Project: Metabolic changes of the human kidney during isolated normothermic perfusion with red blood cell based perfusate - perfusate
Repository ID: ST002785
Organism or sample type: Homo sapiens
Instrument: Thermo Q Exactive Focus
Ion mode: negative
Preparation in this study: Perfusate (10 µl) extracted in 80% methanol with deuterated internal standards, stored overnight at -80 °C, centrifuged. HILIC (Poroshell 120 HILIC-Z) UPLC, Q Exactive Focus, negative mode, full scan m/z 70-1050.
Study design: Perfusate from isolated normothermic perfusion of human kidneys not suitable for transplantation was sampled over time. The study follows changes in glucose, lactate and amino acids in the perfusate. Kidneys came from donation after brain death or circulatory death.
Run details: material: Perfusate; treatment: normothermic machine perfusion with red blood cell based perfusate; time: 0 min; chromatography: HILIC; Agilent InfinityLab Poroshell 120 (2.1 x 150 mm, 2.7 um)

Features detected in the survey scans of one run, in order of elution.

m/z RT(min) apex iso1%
427.007 11.49 4.0e4 -
125.900 11.49 3.9e4 -
96.986 11.49 2.9e4 -
271.093 11.49 1.9e5 -
158.993 11.49 1.4e5 -
142.996 11.49 7.2e4 -
576.189 11.49 5.8e4 -
119.070 11.49 4.1e4 -
189.088 11.50 6.0e4 -
140.986 11.50 5.7e4 -
159.077 11.50 4.9e4 -
159.030 11.51 4.2e4 -
195.051 11.51 5.6e4 -
163.025 11.52 2.5e5 7
182.997 11.52 8.2e4 -
311.086 11.52 7.6e4 -
210.910 11.52 4.1e4 -
218.030 11.52 3.6e4 -
373.065 11.52 2.4e5 -
98.972 11.52 2.1e5 -
246.950 11.52 7.1e4 -
76.970 11.52 5.3e4 -
431.016 11.52 4.2e4 -
147.946 11.53 3.2e4 -
306.083 11.53 3.2e4 -
156.005 11.54 1.2e5 -
122.033 11.54 3.2e4 -
386.049 11.54 9.9e4 -
284.919 11.54 4.4e4 -
159.078 11.54 4.1e4 -
192.911 11.55 6.5e4 -
119.001 11.55 4.8e4 -
96.986 11.55 3.0e4 -
162.041 11.55 9.1e4 -
196.902 11.55 6.3e4 -
159.965 11.55 4.9e4 -
190.035 11.55 3.9e4 -
157.014 11.55 3.4e4 -
202.939 11.55 3.0e4 -
195.906 11.56 1.9e5 10
175.024 11.56 1.8e5 -
216.928 11.56 5.9e4 -
204.015 11.56 5.7e4 -
272.883 11.56 5.3e4 -
388.084 11.56 4.9e4 -
203.019 11.56 3.6e4 -
270.878 11.56 3.3e4 -
374.068 11.56 3.3e4 -
236.929 11.56 3.2e4 -
370.053 11.56 3.1e4 -
178.972 11.57 1.9e5 -
290.088 11.57 1.5e5 -
371.086 11.57 6.3e4 -
252.924 11.57 4.9e4 -
175.946 11.57 3.2e4 -
254.913 11.57 1.7e5 -
138.019 11.57 5.8e4 -
258.877 11.57 5.4e4 -
189.004 11.57 3.6e4 -
272.876 11.57 3.2e4 -
314.880 11.57 3.2e4 -
112.937 11.57 3.1e4 -
274.872 11.58 1.8e5 -
176.936 11.58 1.5e5 -
178.951 11.58 1.2e5 -
197.895 11.58 9.6e4 -
238.918 11.58 7.9e4 -
294.993 11.58 5.5e4 -
228.876 11.58 4.6e4 -
119.070 11.58 4.2e4 -
232.998 11.58 3.9e4 -
181.900 11.59 5.9e4 -
288.949 11.59 4.5e4 -
198.893 11.59 3.2e4 -
158.962 11.59 3.9e4 -
314.889 11.60 1.5e5 -
389.049 11.60 7.8e4 -
157.087 11.60 7.3e4 -
228.004 11.60 4.4e4 -
330.911 11.60 3.5e4 -
298.894 11.60 3.5e4 -
234.933 11.60 1.5e5 -
386.039 11.60 9.1e4 -
98.974 11.60 4.8e4 -
350.049 11.60 4.0e4 -
122.025 11.60 3.8e4 -
314.899 11.61 1.2e5 -
294.915 11.61 1.0e5 -
291.108 11.61 4.0e4 -
370.910 11.61 8.3e4 -
170.970 11.61 4.1e4 -
484.024 11.62 3.2e4 -
154.015 11.63 4.1e4 -
123.902 11.63 1.1e5 -
374.969 11.63 3.6e4 -
125.900 11.64 5.1e4 -
152.035 11.65 5.9e4 -
276.880 11.66 6.7e4 -
79.966 11.66 5.1e4 -
560.019 11.66 5.1e4 -
270.908 11.67 1.7e5 -
78.956 11.67 1.7e5 -
115.003 11.67 9.9e4 -
360.957 11.67 7.7e4 -
111.000 11.67 7.3e4 -
465.041 11.68 1.2e5 -
935.892 11.68 9.9e4 -
289.075 11.68 2.0e5 -
819.871 11.68 1.0e5 -
165.040 11.68 1.0e5 -
120.035 11.69 1.4e5 -
357.910 11.70 1.9e5 -
751.833 11.70 1.9e5 -
466.071 11.70 1.2e5 -
118.998 11.70 1.1e5 -
205.034 11.70 2.5e5 -
388.867 11.70 1.7e5 -
624.859 11.71 2.3e5 -
121.039 11.71 2.2e5 -
294.890 11.71 8.9e4 -
466.862 11.72 2.3e5 75
372.889 11.72 2.3e5 -
272.887 11.72 2.2e5 -
570.800 11.72 1.8e5 -
642.823 11.72 1.4e5 -
412.846 11.72 1.1e5 -
79.966 11.72 1.0e5 -
86.974 11.72 2.7e5 -
626.837 11.72 1.9e5 -
378.951 11.72 1.2e5 -
663.853 11.72 1.2e5 -
354.927 11.72 8.0e4 -
393.877 11.73 2.3e5 -
234.975 11.73 2.0e5 -
711.359 11.73 1.7e5 -
212.912 11.73 1.3e5 -
537.871 11.73 9.9e4 -
76.978 11.73 1.2e5 -
730.805 11.73 1.2e5 -
534.870 11.74 1.8e5 -
538.856 11.74 1.7e5 -
70.419 11.74 1.4e5 -
555.843 11.74 2.0e5 -
879.306 11.74 1.8e5 122
446.027 11.74 1.3e5 -
554.843 11.75 2.1e5 -
467.046 11.75 2.1e5 -
801.815 11.75 2.8e5 -
713.836 11.75 2.6e5 -
584.975 11.75 1.7e5 -
615.868 11.75 1.4e5 -
348.865 11.76 1.4e5 -
467.860 11.76 1.3e5 -
625.855 11.76 2.6e5 -
731.891 11.76 2.3e5 -
935.892 11.76 1.8e5 -
731.303 11.76 1.4e5 -
724.827 11.77 2.4e5 -
1001.785 11.77 1.7e5 -
820.370 11.77 1.6e5 -
133.050 11.77 1.2e5 -
727.792 11.77 9.5e4 -
353.927 11.78 2.6e5 -
813.963 11.78 1.7e5 -
426.020 11.78 2.7e5 -
555.342 11.78 2.3e5 -
199.957 11.78 2.1e5 -
907.852 11.78 2.0e5 -
889.794 11.78 1.8e5 -
252.943 11.78 1.4e5 -
974.273 11.78 1.3e5 -
93.981 11.79 1.5e5 -
819.870 11.80 2.0e5 -
548.844 11.80 1.7e5 -
214.070 11.80 1.4e5 -
538.857 11.81 1.3e5 -
640.002 11.82 2.0e5 -
450.844 11.82 1.4e5 -
714.817 11.82 1.4e5 -
568.839 11.82 1.9e5 -
199.957 11.82 1.9e5 -
636.822 11.83 1.6e5 -
357.910 11.83 1.5e5 -
117.004 11.83 1.4e5 -
85.029 11.83 1.2e5 -
889.794 11.83 1.5e5 -
101.060 11.84 7.6e4 -
727.792 11.85 1.4e5 -
394.836 11.86 2.2e5 -
813.964 11.86 1.6e5 -
802.798 11.86 1.6e5 -
350.049 11.86 9.3e4 -
115.076 11.86 8.8e4 -
164.011 11.87 1.5e5 -
342.938 11.87 1.4e5 -
324.936 11.87 8.8e4 -
177.040 11.87 2.3e5 -
276.879 11.87 1.1e5 -
585.972 11.87 8.3e4 -
412.847 11.88 1.5e5 -
